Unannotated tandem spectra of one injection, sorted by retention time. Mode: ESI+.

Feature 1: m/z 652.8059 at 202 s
129.102 220
130.087 36
147.111 39
201.087 69
209.092 54
213.089 28
226.115 137
230.106 38
240.132 28
244.123 75
258.142 96
276.154 71
295.139 37
332.126 44
337.147 29
344.125 91
345.137 33
355.162 27
387.165 34
389.250 41
390.240 29
415.166 74
417.164 40
467.228 33
500.273 42
516.204 44
528.226 31
544.207 114
545.206 38
585.264 48
640.281 32
652.806 999

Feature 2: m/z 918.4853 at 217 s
215.134 798
240.136 710
342.127 979
343.128 377
360.144 509
413.163 529
414.169 426
431.178 431
789.969 407
909.464 377
909.962 999

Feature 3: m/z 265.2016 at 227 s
100.078 13
110.097 20
112.114 19
131.085 20
133.102 15
140.105 15
143.083 15
145.102 27
160.108 13
161.133 17
162.128 13
169.100 15
171.116 19
173.131 18
198.154 186
205.162 19
206.170 82
207.159 67
213.159 22
214.167 29
215.176 21
235.172 194
236.168 15
242.186 29
244.178 413
245.182 26
256.195 73
257.195 31
265.202 999

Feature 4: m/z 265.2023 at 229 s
105.071 18
121.102 11
140.108 15
145.100 19
159.116 12
171.114 15
198.154 125
205.162 21
206.170 43
207.160 62
214.166 22
215.176 20
235.172 111
244.178 538
245.180 25
256.196 44
265.202 999

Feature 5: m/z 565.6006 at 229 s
104.049 49
120.080 46
129.102 240
130.081 35
171.074 40
173.092 34
185.092 37
197.127 51
201.088 59
213.084 97
215.135 74
226.115 80
240.132 111
244.127 54
262.140 110
326.176 52
332.123 37
344.132 41
355.160 45
409.205 75
415.174 52
443.211 36
537.309 54
547.333 90
548.339 54
563.282 52
565.602 999

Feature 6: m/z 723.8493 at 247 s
102.055 201
129.101 999
209.094 174
213.080 122
226.117 442
240.132 482
265.121 133
277.150 198
294.185 368
405.213 246
415.161 179
423.223 149
470.209 132
475.174 181
536.292 171
544.203 436
545.208 165
657.289 130
673.243 117
715.300 127
721.847 171

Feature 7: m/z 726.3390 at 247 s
129.102 368
130.106 79
201.087 52
213.082 64
226.116 154
227.064 60
240.131 164
243.143 94
244.127 212
259.140 60
290.122 43
294.176 185
344.123 65
379.155 52
415.148 59
415.174 57
526.208 44
544.202 82
545.220 84
629.288 59
657.292 65
716.307 47
723.341 43
723.856 193
726.338 999

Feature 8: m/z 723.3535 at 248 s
129.102 999
213.087 322
226.116 785
237.119 315
240.135 361
244.126 769
265.105 401
267.132 345
294.178 470
332.115 292
344.129 263
355.166 398
387.159 256
415.166 296
540.248 270
544.208 536
585.264 292
586.242 312
657.270 299
716.290 430
723.353 381

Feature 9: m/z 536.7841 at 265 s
106.064 183
114.037 77
120.080 57
128.053 60
132.043 79
132.080 52
143.081 999
144.083 112
160.042 237
174.057 167
175.061 46
192.047 45
206.094 46
231.095 65
248.160 69
251.116 95
252.128 48
259.073 45
261.103 63
279.118 90
304.110 53
306.103 80
333.093 140
350.116 590
351.120 156
352.114 53
363.130 72
376.096 53
377.141 72
394.107 288
395.109 76
396.108 47
492.194 123
522.161 124

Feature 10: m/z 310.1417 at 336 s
117.070 23
148.111 249
149.112 41
310.141 999

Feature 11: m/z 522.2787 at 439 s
124.998 65
164.004 20
184.073 999
185.076 52
481.233 29
502.326 39
520.341 373

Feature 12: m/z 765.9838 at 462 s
104.106 206
105.110 80
459.247 519
460.247 71
518.319 999
519.320 293
520.332 137
763.468 65
763.965 55

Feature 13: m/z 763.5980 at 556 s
184.073 999
185.076 170
186.076 49
759.567 418
760.573 333
761.587 59
763.601 85

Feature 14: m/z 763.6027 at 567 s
125.001 49
184.072 999
185.074 135
186.073 39
759.572 253
760.568 279
761.560 89

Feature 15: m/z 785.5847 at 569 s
98.985 39
125.000 48
146.981 48
184.071 999
185.074 91
186.081 50
279.265 37
781.556 57
782.567 79
783.565 76
785.581 111

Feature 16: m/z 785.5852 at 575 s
146.984 110
184.072 999
185.075 138
597.485 40
599.495 45
722.455 31
781.554 61
782.568 196
783.567 142
785.585 185

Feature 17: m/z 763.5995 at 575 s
124.999 78
184.072 999
185.075 154
759.572 402
760.575 310
761.574 117
763.602 53

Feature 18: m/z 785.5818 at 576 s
124.999 55
146.978 57
184.072 999
185.075 66
186.077 33
781.555 120
782.561 166
783.576 95
785.579 145

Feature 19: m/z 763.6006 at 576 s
124.999 81
184.071 999
185.074 161
186.074 108
577.516 34
759.567 211
760.572 189
761.586 72
763.601 46

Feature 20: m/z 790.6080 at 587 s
124.998 49
146.980 84
184.073 999
185.078 98
186.079 61
729.488 50
786.583 63
787.609 52
788.611 369

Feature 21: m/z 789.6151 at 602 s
124.999 71
146.982 144
184.072 999
185.074 134
186.074 69
649.519 42
785.580 126
786.589 63
789.621 99

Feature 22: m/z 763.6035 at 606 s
125.001 50
184.073 999
185.076 172
186.077 71
577.496 22
759.572 183
760.581 135
761.584 48
763.605 59

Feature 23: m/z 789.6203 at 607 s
125.000 72
143.092 43
146.982 75
184.073 999
185.075 135
186.075 84
605.542 56
649.518 56
729.506 46
730.475 64
785.596 298
786.585 147
787.655 50
789.630 198

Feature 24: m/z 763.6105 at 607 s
124.999 57
184.073 999
185.076 96
186.078 36
577.520 22
759.576 163
760.583 142
761.587 21
763.605 54

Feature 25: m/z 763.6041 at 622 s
125.000 55
184.073 999
185.076 128
186.080 44
577.512 30
759.578 186
760.577 136
761.585 41
763.606 32

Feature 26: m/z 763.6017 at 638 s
98.980 22
125.000 35
184.072 999
185.076 130
186.076 38
577.522 58
759.574 233
760.578 169
761.579 62
763.602 37

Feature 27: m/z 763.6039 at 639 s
124.999 56
184.072 999
185.076 141
186.077 47
577.523 23
627.536 24
759.574 264
760.578 133
761.576 118
763.599 35

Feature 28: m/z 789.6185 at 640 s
124.999 51
146.982 29
184.073 999
185.075 133
186.076 58
780.562 26
785.595 72
786.590 52
787.589 22
787.656 22
789.624 57

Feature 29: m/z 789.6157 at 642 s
125.000 24
146.980 26
164.008 42
184.073 999
185.074 112
186.077 42
463.210 27
604.541 21
785.592 127
786.600 140
787.601 42
789.621 119

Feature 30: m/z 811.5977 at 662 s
124.999 43
146.980 108
184.070 999
185.075 79
508.294 47
627.521 45
629.531 54
807.568 47
808.574 116
809.580 84
811.598 82

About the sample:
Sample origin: Homo sapiens
Acquired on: maXis
Sample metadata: material: lung tissue; clinical group: cystic fibrosis; extract: ethyl acetate:methanol:water 2:2:1
Dataset: Cystic Fibrosis Human lung tissue
